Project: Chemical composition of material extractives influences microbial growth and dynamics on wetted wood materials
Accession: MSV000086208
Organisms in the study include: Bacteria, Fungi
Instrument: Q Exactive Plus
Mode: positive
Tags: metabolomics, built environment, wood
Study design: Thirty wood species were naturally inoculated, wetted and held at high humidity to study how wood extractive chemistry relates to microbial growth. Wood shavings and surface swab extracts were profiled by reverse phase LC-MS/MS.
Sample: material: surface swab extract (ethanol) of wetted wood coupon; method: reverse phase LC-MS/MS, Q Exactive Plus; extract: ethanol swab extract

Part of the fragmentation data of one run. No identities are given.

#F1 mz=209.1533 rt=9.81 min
Peak m/z = 59.049; 84.960; 125.986
Relative = 27; 100; 18

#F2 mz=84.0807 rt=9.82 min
Peak m/z = 56.049; 84.081
Relative = 19; 100

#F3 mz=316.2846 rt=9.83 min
Peak m/z = 60.045; 91.054; 99.044; 107.049; 133.065; 149.060; 180.065; 187.112; 280.263; 298.276
Relative = 44; 13; 9; 100; 13; 22; 7; 9; 8; 8

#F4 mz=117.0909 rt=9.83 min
Peak m/z = 58.065; 59.049; 70.065; 72.081; 73.064; 75.026; 88.076; 89.060; 100.112; 117.091
Relative = 27; 75; 14; 18; 27; 100; 61; 79; 14; 37

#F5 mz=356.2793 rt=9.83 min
Peak m/z = 75.026; 118.077; 161.096; 176.119; 177.091; 249.184
Relative = 5; 18; 100; 35; 44; 85

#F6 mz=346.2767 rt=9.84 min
Peak m/z = 75.026; 93.036; 117.073; 242.230; 286.219; 287.223; 304.229
Relative = 100; 9; 12; 6; 52; 8; 28

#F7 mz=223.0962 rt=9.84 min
Peak m/z = 97.968; 113.963; 137.964; 141.958; 149.023; 150.026; 177.054
Relative = 5; 11; 8; 13; 100; 4; 8

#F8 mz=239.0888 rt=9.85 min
Peak m/z = 59.049; 91.054; 105.033; 123.080; 158.923; 163.075; 239.088
Relative = 28; 5; 100; 13; 4; 66; 28

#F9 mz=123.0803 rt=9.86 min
Peak m/z = 56.965; 61.007; 70.013; 77.020; 79.018; 81.070; 86.026; 123.080
Relative = 43; 74; 100; 5; 36; 5; 5; 8

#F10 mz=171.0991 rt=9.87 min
Peak m/z = 69.070; 72.044; 89.071; 89.940; 96.961; 107.085; 128.950; 130.008; 130.966; 171.099
Relative = 34; 30; 44; 29; 14; 16; 46; 30; 100; 75

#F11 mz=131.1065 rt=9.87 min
Peak m/z = 73.065; 75.026; 77.999; 78.999; 87.004; 88.004; 89.060; 113.964; 115.964; 127.979
Relative = 9; 7; 15; 23; 10; 30; 7; 100; 56; 8

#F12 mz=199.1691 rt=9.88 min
Peak m/z = 69.070; 74.096; 81.070; 95.085; 96.961; 114.971; 117.935; 117.959; 128.950; 158.961
Relative = 44; 39; 40; 33; 100; 31; 28; 24; 94; 36

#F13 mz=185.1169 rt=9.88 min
Peak m/z = 57.070; 75.026; 81.070; 84.960; 93.069; 99.969; 107.086; 121.101; 143.063; 167.099
Relative = 27; 33; 44; 100; 40; 46; 31; 29; 55; 75

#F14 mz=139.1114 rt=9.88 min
Peak m/z = 56.965; 81.070; 83.049; 93.070; 95.085; 98.961; 98.984; 116.972; 121.101; 139.112
Relative = 100; 9; 10; 23; 8; 48; 38; 26; 18; 52

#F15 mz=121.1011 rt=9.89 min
Peak m/z = 62.929; 79.054; 93.070; 96.943; 101.055; 103.955; 121.101
Relative = 19; 33; 100; 18; 32; 38; 38

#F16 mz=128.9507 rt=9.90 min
Peak m/z = 55.054; 71.049; 83.085; 84.044; 84.081; 85.007; 88.076; 89.060; 111.968; 112.967
Relative = 26; 9; 26; 10; 16; 9; 29; 80; 71; 100

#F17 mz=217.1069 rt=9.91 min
Peak m/z = 55.054; 69.070; 83.049; 101.060; 111.044; 155.070; 163.148; 173.081; 199.096; 217.106
Relative = 9; 6; 24; 12; 46; 100; 7; 80; 10; 73

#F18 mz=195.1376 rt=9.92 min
Peak m/z = 72.937; 81.033; 89.060; 112.967; 113.940; 113.963; 133.085; 163.075; 177.091; 195.138
Relative = 11; 11; 17; 15; 7; 100; 4; 15; 7; 5

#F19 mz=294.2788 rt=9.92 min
Peak m/z = 115.039; 129.018; 133.049; 146.023; 157.049; 158.052
Relative = 27; 23; 6; 19; 100; 7

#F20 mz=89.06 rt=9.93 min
Peak m/z = 59.887; 61.028; 70.065; 72.044; 72.080
Relative = 10; 23; 100; 99; 29

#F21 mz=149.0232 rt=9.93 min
Peak m/z = 59.049; 73.065; 87.028; 96.033; 105.033; 105.039; 121.028; 149.023
Relative = 34; 69; 4; 9; 4; 4; 14; 100

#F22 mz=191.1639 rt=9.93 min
Peak m/z = 57.070; 59.049; 105.963; 108.904; 110.009; 149.023; 149.931; 150.027
Relative = 15; 100; 7; 8; 6; 32; 6; 7

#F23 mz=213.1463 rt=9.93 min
Peak m/z = 81.033; 95.085; 107.085; 109.101; 123.080; 131.930; 149.096; 151.112; 195.138; 213.146
Relative = 56; 26; 48; 24; 37; 24; 29; 34; 29; 100

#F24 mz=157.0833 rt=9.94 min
Peak m/z = 56.965; 69.070; 74.937; 88.076; 95.085; 97.065; 102.091; 115.964; 116.070; 157.083
Relative = 9; 9; 20; 4; 4; 4; 8; 67; 4; 100

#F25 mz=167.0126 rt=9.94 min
Peak m/z = 59.049; 73.065; 84.960; 107.086; 111.020; 121.101; 124.956; 125.964; 126.972; 142.967
Relative = 9; 24; 100; 9; 20; 6; 10; 6; 5; 12

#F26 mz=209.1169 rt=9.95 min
Peak m/z = 59.049; 84.960; 125.986
Relative = 22; 100; 21

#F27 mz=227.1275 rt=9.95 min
Peak m/z = 96.961; 99.969; 101.965; 128.951; 135.117; 145.930; 145.954; 163.112; 163.940; 186.221
Relative = 43; 51; 50; 52; 78; 100; 43; 84; 93; 59

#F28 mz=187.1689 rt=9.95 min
Peak m/z = 57.070; 67.054; 69.045; 75.026; 81.070; 95.085; 109.101; 123.116; 169.158; 173.083
Relative = 31; 32; 60; 30; 47; 49; 32; 35; 100; 35

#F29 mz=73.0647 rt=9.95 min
Peak m/z = 54.389; 57.070; 58.920; 61.029; 73.065; 73.068
Relative = 12; 10; 11; 10; 100; 13

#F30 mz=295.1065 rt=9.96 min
Peak m/z = 115.039; 129.018; 146.023; 157.049; 158.053; 177.066
Relative = 35; 24; 31; 100; 11; 12

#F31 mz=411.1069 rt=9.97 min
Peak m/z = 164.836; 192.039; 197.806; 256.258; 288.955; 337.071; 355.081; 369.096; 393.289; 411.107
Relative = 5; 6; 5; 5; 5; 31; 9; 95; 6; 100

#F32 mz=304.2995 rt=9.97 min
Peak m/z = 69.070; 75.026; 91.054; 111.116; 137.060; 212.238; 285.145; 286.219; 287.221; 304.299
Relative = 39; 22; 45; 31; 4; 43; 4; 76; 8; 100

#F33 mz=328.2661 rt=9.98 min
Peak m/z = 75.026; 93.037; 98.984; 117.073; 286.220
Relative = 100; 6; 79; 7; 15

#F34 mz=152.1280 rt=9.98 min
Peak m/z = 73.065; 78.999; 88.004; 89.060; 93.070; 100.014; 115.964; 117.091; 117.959; 135.101
Relative = 100; 16; 18; 62; 6; 6; 25; 15; 11; 31

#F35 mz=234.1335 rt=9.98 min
Peak m/z = 83.049; 100.112; 101.059; 111.044; 155.070; 173.081; 199.097; 217.107; 218.111
Relative = 4; 7; 8; 20; 40; 58; 9; 100; 8

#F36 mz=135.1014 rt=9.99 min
Peak m/z = 73.065; 74.068; 89.060
Relative = 100; 6; 23

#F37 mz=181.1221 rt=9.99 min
Peak m/z = 56.942; 72.937; 95.085; 97.969; 98.984; 100.957; 113.963; 123.080; 127.979; 141.959
Relative = 7; 11; 9; 31; 18; 8; 100; 6; 6; 29

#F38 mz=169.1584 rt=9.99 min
Peak m/z = 81.070; 93.070; 95.085; 96.961; 107.085; 109.101; 128.107; 128.951; 133.101; 169.158
Relative = 28; 18; 25; 38; 17; 24; 18; 100; 17; 48

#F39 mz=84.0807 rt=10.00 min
Peak m/z = 56.050; 56.968; 70.010; 75.954; 84.081
Relative = 69; 34; 37; 43; 100

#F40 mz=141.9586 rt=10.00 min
Peak m/z = 56.965; 60.044; 61.007; 70.013; 77.020; 79.018; 86.025
Relative = 10; 5; 87; 100; 5; 32; 4

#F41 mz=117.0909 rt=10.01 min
Peak m/z = 58.065; 59.049; 70.065; 72.044; 72.081; 73.065; 75.026; 88.076; 89.060; 117.091
Relative = 29; 79; 19; 13; 37; 29; 100; 81; 88; 56

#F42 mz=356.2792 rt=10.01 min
Peak m/z = 75.026; 118.078; 159.080; 160.124; 161.096; 176.119; 177.091; 196.169; 249.185
Relative = 16; 19; 4; 7; 100; 35; 45; 11; 91

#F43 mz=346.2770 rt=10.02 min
Peak m/z = 75.026; 93.037; 117.073; 242.230; 286.219; 287.222; 304.230
Relative = 100; 8; 14; 5; 63; 5; 21

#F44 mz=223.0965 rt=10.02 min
Peak m/z = 87.044; 95.049; 97.969; 113.964; 129.138; 137.964; 141.958; 149.023; 177.054; 182.961
Relative = 7; 6; 13; 22; 6; 12; 23; 100; 9; 5

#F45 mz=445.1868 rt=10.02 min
Peak m/z = 70.065; 148.039; 217.097
Relative = 100; 12; 29

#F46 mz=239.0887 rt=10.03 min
Peak m/z = 59.049; 95.086; 105.033; 123.080; 163.075; 239.089
Relative = 21; 5; 100; 7; 70; 26

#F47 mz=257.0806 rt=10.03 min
Peak m/z = 76.977; 79.915; 137.023; 147.043; 163.075; 171.807; 211.074; 221.154; 239.071; 257.080
Relative = 6; 6; 85; 51; 22; 8; 9; 7; 12; 100

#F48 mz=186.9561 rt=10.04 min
Peak m/z = 57.070; 69.045; 71.049; 75.026; 81.070; 95.085; 109.101; 145.059; 169.158; 173.083
Relative = 26; 48; 25; 24; 25; 27; 31; 25; 100; 12

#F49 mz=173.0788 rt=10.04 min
Peak m/z = 95.085; 104.008; 109.101; 122.019; 130.159; 130.966; 132.004; 150.014; 155.070; 173.079
Relative = 24; 21; 32; 21; 18; 25; 100; 18; 18; 97

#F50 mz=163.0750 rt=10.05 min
Peak m/z = 55.054; 57.070; 82.014; 83.085; 89.060; 105.033; 163.075
Relative = 9; 16; 4; 8; 24; 100; 37

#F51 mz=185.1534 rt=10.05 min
Peak m/z = 69.045; 75.026; 81.070; 84.960; 93.070; 98.961; 99.969; 117.979; 143.063; 167.099
Relative = 45; 37; 41; 92; 49; 42; 61; 45; 82; 100

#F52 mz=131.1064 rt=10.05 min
Peak m/z = 72.937; 73.065; 77.999; 78.999; 87.004; 88.004; 89.059; 113.963; 115.964; 127.979
Relative = 6; 8; 13; 20; 8; 24; 7; 100; 52; 8

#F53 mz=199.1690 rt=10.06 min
Peak m/z = 69.070; 74.096; 81.070; 95.085; 96.961; 107.085; 117.935; 117.959; 121.101; 128.951
Relative = 54; 63; 64; 60; 100; 35; 38; 46; 47; 89

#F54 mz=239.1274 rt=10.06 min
Peak m/z = 59.049; 105.033; 163.075
Relative = 13; 100; 76

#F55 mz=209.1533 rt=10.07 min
Peak m/z = 59.049; 84.960; 95.085; 117.960; 125.986; 126.956; 147.116; 149.132
Relative = 19; 100; 5; 6; 19; 4; 5; 4

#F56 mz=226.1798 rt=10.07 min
Peak m/z = 81.070; 98.961; 99.969; 107.085; 114.956; 115.964; 117.979; 143.959; 163.148; 180.174
Relative = 21; 27; 100; 20; 28; 21; 36; 74; 25; 50

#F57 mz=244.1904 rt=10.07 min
Peak m/z = 81.070; 95.085; 121.101; 163.148; 173.132; 180.174; 181.178; 208.169; 209.173; 226.180
Relative = 20; 17; 14; 49; 17; 100; 16; 87; 15; 97

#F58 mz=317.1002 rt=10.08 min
Peak m/z = 54.906; 107.049; 135.044; 137.023; 163.039; 179.070; 229.084; 257.079
Relative = 5; 7; 100; 7; 26; 25; 7; 7

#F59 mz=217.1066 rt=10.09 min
Peak m/z = 69.070; 83.049; 91.054; 101.060; 111.044; 155.070; 173.081; 199.097; 217.106
Relative = 8; 24; 7; 11; 62; 100; 88; 8; 70

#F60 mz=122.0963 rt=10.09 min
Peak m/z = 56.965; 61.007; 70.013; 77.020; 79.018; 122.096
Relative = 42; 79; 100; 4; 35; 38

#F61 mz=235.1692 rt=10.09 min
Peak m/z = 89.059; 101.059; 111.044; 155.070; 173.081; 174.085; 177.091; 217.107; 218.111; 235.169
Relative = 26; 21; 24; 40; 63; 24; 12; 100; 28; 46

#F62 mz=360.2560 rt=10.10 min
Peak m/z = 75.026; 77.023; 88.985; 105.033; 117.073; 163.075; 182.190; 228.066; 244.777; 256.211
Relative = 100; 6; 5; 5; 8; 35; 10; 6; 6; 7

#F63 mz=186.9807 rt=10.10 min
Peak m/z = 57.070; 67.054; 69.045; 71.049; 75.026; 81.070; 95.085; 109.101; 145.059; 169.158
Relative = 24; 11; 49; 11; 22; 25; 39; 34; 9; 100

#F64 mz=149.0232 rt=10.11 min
Peak m/z = 59.049; 73.065; 96.033; 105.032; 105.039; 121.028; 149.023
Relative = 30; 64; 7; 5; 3; 15; 100

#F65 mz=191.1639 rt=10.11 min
Peak m/z = 57.070; 59.049; 101.059; 105.963; 108.904; 110.008; 149.023; 149.930; 149.952; 150.026
Relative = 16; 100; 9; 10; 14; 13; 69; 14; 5; 22

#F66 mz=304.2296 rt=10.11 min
Peak m/z = 69.070; 75.026; 91.054; 111.117; 212.237; 242.230; 286.189; 286.219; 287.224; 304.230
Relative = 24; 23; 22; 15; 25; 6; 5; 100; 5; 41

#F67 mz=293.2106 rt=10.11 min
Peak m/z = 115.039; 129.018; 133.049; 157.049
Relative = 28; 23; 4; 100

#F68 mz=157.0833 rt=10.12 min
Peak m/z = 56.965; 59.049; 69.070; 74.937; 93.070; 97.065; 115.964; 116.070; 139.112; 157.083
Relative = 3; 4; 4; 12; 3; 4; 56; 8; 3; 100

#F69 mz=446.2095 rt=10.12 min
Peak m/z = 70.065; 71.068; 148.039; 217.097; 343.143; 401.187; 414.180; 446.208
Relative = 100; 7; 15; 26; 7; 6; 38; 15

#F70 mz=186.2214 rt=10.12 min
Peak m/z = 57.070; 69.045; 71.049; 75.026; 81.070; 95.085; 107.085; 109.101; 167.100; 169.158
Relative = 25; 45; 27; 31; 24; 23; 12; 25; 23; 100

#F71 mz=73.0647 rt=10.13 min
Peak m/z = 56.897; 60.795; 73.065
Relative = 10; 10; 100

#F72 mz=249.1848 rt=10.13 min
Peak m/z = 57.070; 59.049; 118.078; 147.080; 161.096; 176.119
Relative = 8; 65; 29; 8; 100; 7

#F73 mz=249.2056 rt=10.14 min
Peak m/z = 57.070; 59.049; 118.077; 147.080; 160.125; 161.096; 162.099
Relative = 8; 49; 21; 9; 6; 100; 6

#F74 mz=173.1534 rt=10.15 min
Peak m/z = 67.054; 81.070; 95.085; 104.009; 109.101; 122.019; 130.966; 132.003; 150.015; 155.070
Relative = 11; 7; 9; 11; 11; 9; 8; 100; 7; 10

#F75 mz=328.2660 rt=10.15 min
Peak m/z = 75.026; 93.037; 98.984; 117.073; 286.219; 304.229
Relative = 100; 5; 37; 12; 20; 4

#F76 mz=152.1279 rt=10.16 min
Peak m/z = 73.065; 78.999; 88.004; 89.002; 89.060; 100.014; 115.964; 117.091; 117.959; 135.101
Relative = 100; 30; 28; 14; 60; 16; 55; 17; 16; 42

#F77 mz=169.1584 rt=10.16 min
Peak m/z = 57.070; 71.049; 81.070; 95.085; 96.961; 109.065; 109.101; 128.107; 128.950; 169.158
Relative = 23; 32; 28; 39; 32; 19; 34; 33; 100; 79

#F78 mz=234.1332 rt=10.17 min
Peak m/z = 100.112; 101.060; 111.044; 155.070; 173.081; 199.096; 217.107
Relative = 5; 5; 17; 42; 59; 5; 100

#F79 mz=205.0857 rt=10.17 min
Peak m/z = 57.070; 87.044; 149.023; 150.027
Relative = 11; 11; 100; 5

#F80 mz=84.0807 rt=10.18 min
Peak m/z = 56.050; 62.925; 84.081
Relative = 30; 16; 100

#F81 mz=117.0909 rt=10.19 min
Peak m/z = 58.065; 59.049; 70.065; 72.044; 72.081; 73.064; 75.026; 88.075; 89.060; 117.091
Relative = 34; 70; 15; 9; 28; 14; 100; 57; 61; 57

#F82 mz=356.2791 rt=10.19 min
Peak m/z = 75.026; 118.078; 159.080; 160.125; 161.096; 176.119; 177.091; 196.169; 249.184; 250.188
Relative = 14; 19; 7; 8; 100; 36; 50; 10; 94; 7

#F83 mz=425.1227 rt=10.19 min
Peak m/z = 72.081; 114.091; 131.085; 133.028; 161.059; 231.137; 351.086; 369.095; 383.111; 425.122
Relative = 17; 18; 9; 19; 8; 17; 9; 10; 73; 100

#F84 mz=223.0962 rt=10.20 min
Peak m/z = 95.049; 97.969; 113.964; 129.138; 137.964; 140.962; 141.958; 149.023; 177.054; 182.961
Relative = 8; 14; 23; 9; 17; 8; 26; 100; 6; 6

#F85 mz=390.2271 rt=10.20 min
Peak m/z = 72.081; 114.091; 131.085; 133.028; 145.101; 149.023; 149.059; 161.059; 195.117; 231.138
Relative = 30; 28; 100; 92; 28; 40; 29; 29; 17; 52

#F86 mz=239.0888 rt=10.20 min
Peak m/z = 59.049; 105.033; 106.037; 163.075; 164.078; 239.089
Relative = 30; 100; 6; 80; 4; 17

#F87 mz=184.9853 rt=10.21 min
Peak m/z = 69.045; 75.026; 81.070; 84.960; 99.969; 107.085; 117.979; 121.101; 143.063; 167.099
Relative = 25; 45; 29; 37; 48; 35; 32; 27; 100; 87

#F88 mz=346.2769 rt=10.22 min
Peak m/z = 75.026; 89.042; 93.036; 117.073; 232.068; 242.229; 286.219; 287.221; 304.229
Relative = 100; 4; 8; 14; 7; 4; 53; 6; 25

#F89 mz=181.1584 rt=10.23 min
Peak m/z = 56.965; 96.972; 98.961; 111.968; 112.967; 116.972; 123.080; 139.988; 140.951; 140.962
Relative = 49; 21; 100; 23; 24; 34; 23; 58; 40; 22

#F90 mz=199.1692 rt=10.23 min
Peak m/z = 69.070; 74.096; 81.070; 95.085; 96.961; 107.085; 117.960; 121.101; 128.950; 158.154
Relative = 19; 17; 23; 21; 18; 14; 12; 18; 15; 100

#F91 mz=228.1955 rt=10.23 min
Peak m/z = 67.054; 81.070; 83.085; 95.085; 101.965; 109.101; 119.086; 133.101; 145.929; 175.148
Relative = 31; 36; 32; 100; 26; 59; 26; 27; 26; 53

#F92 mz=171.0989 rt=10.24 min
Peak m/z = 69.070; 72.044; 83.086; 89.071; 107.086; 112.956; 128.951; 129.959; 130.966; 171.099
Relative = 14; 22; 13; 39; 11; 11; 29; 13; 45; 100

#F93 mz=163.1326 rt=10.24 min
Peak m/z = 55.054; 57.070; 82.014; 89.060; 105.033; 107.049; 107.085; 121.101; 135.080; 145.065
Relative = 15; 22; 15; 36; 100; 49; 5; 12; 39; 6

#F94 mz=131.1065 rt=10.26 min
Peak m/z = 72.937; 77.999; 78.999; 87.004; 88.004; 89.060; 112.966; 113.964; 115.964; 127.979
Relative = 6; 11; 17; 9; 18; 6; 7; 100; 38; 8

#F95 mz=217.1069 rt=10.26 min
Peak m/z = 55.054; 79.054; 97.101; 107.085; 111.044; 125.096; 135.080; 155.070; 173.081; 217.106
Relative = 27; 21; 74; 48; 30; 100; 34; 60; 49; 49

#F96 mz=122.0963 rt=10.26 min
Peak m/z = 56.965; 61.007; 70.013; 77.020; 79.018; 122.096
Relative = 44; 83; 100; 4; 39; 64

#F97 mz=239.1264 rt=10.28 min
Peak m/z = 59.049; 95.085; 96.099; 105.033; 106.037; 109.101; 123.080; 149.060; 163.075; 168.172
Relative = 50; 7; 6; 100; 8; 6; 9; 6; 86; 6

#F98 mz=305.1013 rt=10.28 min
Peak m/z = 75.026; 221.081; 242.229; 245.080; 247.060; 263.091; 286.219; 287.091; 287.222; 305.101
Relative = 36; 15; 8; 51; 71; 78; 100; 15; 36; 14

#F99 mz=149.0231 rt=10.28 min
Peak m/z = 59.049; 73.065; 96.033; 105.033; 105.039; 121.028; 149.023
Relative = 43; 77; 6; 7; 4; 16; 100

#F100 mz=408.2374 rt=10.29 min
Peak m/z = 72.081; 114.091; 131.085; 133.028; 145.101; 149.059; 161.059; 195.117; 213.127; 231.138
Relative = 30; 35; 100; 84; 31; 22; 28; 17; 22; 68

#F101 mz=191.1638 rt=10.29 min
Peak m/z = 57.070; 59.049; 73.065; 105.963; 108.904; 110.009; 149.023; 149.931; 150.027
Relative = 14; 100; 5; 5; 19; 6; 84; 12; 16

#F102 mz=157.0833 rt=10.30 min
Peak m/z = 57.070; 59.049; 69.070; 74.937; 88.076; 97.065; 102.091; 115.964; 116.071; 157.083
Relative = 3; 3; 5; 14; 13; 4; 59; 50; 10; 100

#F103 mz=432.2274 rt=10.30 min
Peak m/z = 72.081; 131.085; 133.028; 145.101; 149.059; 161.059; 165.066; 195.117; 231.138; 432.228
Relative = 16; 48; 52; 12; 11; 12; 13; 15; 46; 100

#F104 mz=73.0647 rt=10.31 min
Peak m/z = 51.188; 64.247; 66.276; 68.760; 73.064
Relative = 12; 13; 12; 16; 100

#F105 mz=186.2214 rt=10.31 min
Peak m/z = 69.045; 75.026; 95.085; 103.955; 109.101; 143.063; 145.059; 167.100; 169.159; 186.221
Relative = 100; 61; 28; 49; 34; 25; 38; 35; 71; 32

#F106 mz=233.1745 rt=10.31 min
Peak m/z = 57.070; 101.060; 111.044; 125.096; 155.070; 171.138; 173.081; 199.133; 217.107; 217.143
Relative = 69; 5; 9; 7; 39; 100; 48; 8; 99; 7

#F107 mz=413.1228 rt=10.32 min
Peak m/z = 181.049; 187.147; 215.070; 233.081; 258.250
Relative = 100; 5; 33; 26; 4

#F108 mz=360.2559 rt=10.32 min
Peak m/z = 75.026; 93.036; 116.937; 117.072; 118.031; 145.965; 163.076; 182.190; 183.174; 256.209
Relative = 100; 5; 6; 10; 7; 6; 32; 10; 6; 24

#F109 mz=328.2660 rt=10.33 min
Peak m/z = 75.026; 93.036; 98.984; 117.073; 135.044; 286.220; 304.230
Relative = 100; 7; 22; 9; 5; 10; 7

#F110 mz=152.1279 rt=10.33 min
Peak m/z = 73.065; 78.999; 88.004; 89.060; 113.964; 115.964; 117.091; 117.959; 133.974; 135.101
Relative = 100; 36; 35; 61; 18; 69; 22; 24; 17; 41

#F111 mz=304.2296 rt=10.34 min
Peak m/z = 75.026; 111.117; 113.060; 242.230; 245.081; 247.061; 263.092; 286.219; 287.222; 304.230
Relative = 20; 5; 15; 10; 13; 17; 16; 100; 8; 42

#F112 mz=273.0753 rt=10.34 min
Peak m/z = 109.101; 123.044; 127.112; 137.059; 151.112; 155.107; 163.076; 195.138; 258.052; 273.075
Relative = 22; 20; 11; 19; 9; 7; 7; 38; 47; 100

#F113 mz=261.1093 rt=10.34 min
Peak m/z = 55.018; 75.026; 98.044; 100.854; 113.060; 114.063; 127.168; 221.151; 246.294; 261.109
Relative = 13; 11; 5; 5; 100; 9; 5; 7; 5; 9

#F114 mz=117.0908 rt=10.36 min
Peak m/z = 58.065; 59.049; 70.065; 72.081; 73.065; 75.026; 88.076; 89.060; 100.112; 117.091
Relative = 20; 64; 19; 21; 12; 100; 64; 99; 16; 54

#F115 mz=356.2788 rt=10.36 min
Peak m/z = 118.078; 161.096; 162.100; 175.112; 176.119; 177.090; 249.184; 250.188
Relative = 18; 94; 4; 7; 32; 45; 100; 8

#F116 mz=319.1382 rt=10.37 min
Peak m/z = 75.026; 107.049; 111.008; 115.039; 129.018; 139.002; 157.014; 157.049; 185.044
Relative = 4; 10; 9; 25; 19; 48; 6; 100; 11

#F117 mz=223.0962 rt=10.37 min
Peak m/z = 96.972; 97.969; 113.964; 129.139; 137.964; 140.961; 141.958; 149.023; 177.054; 182.962
Relative = 6; 15; 36; 8; 17; 8; 37; 100; 7; 8

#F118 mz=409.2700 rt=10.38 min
Peak m/z = 72.081; 114.091; 118.086; 142.086; 160.096; 233.153; 234.157
Relative = 33; 35; 8; 10; 14; 100; 6
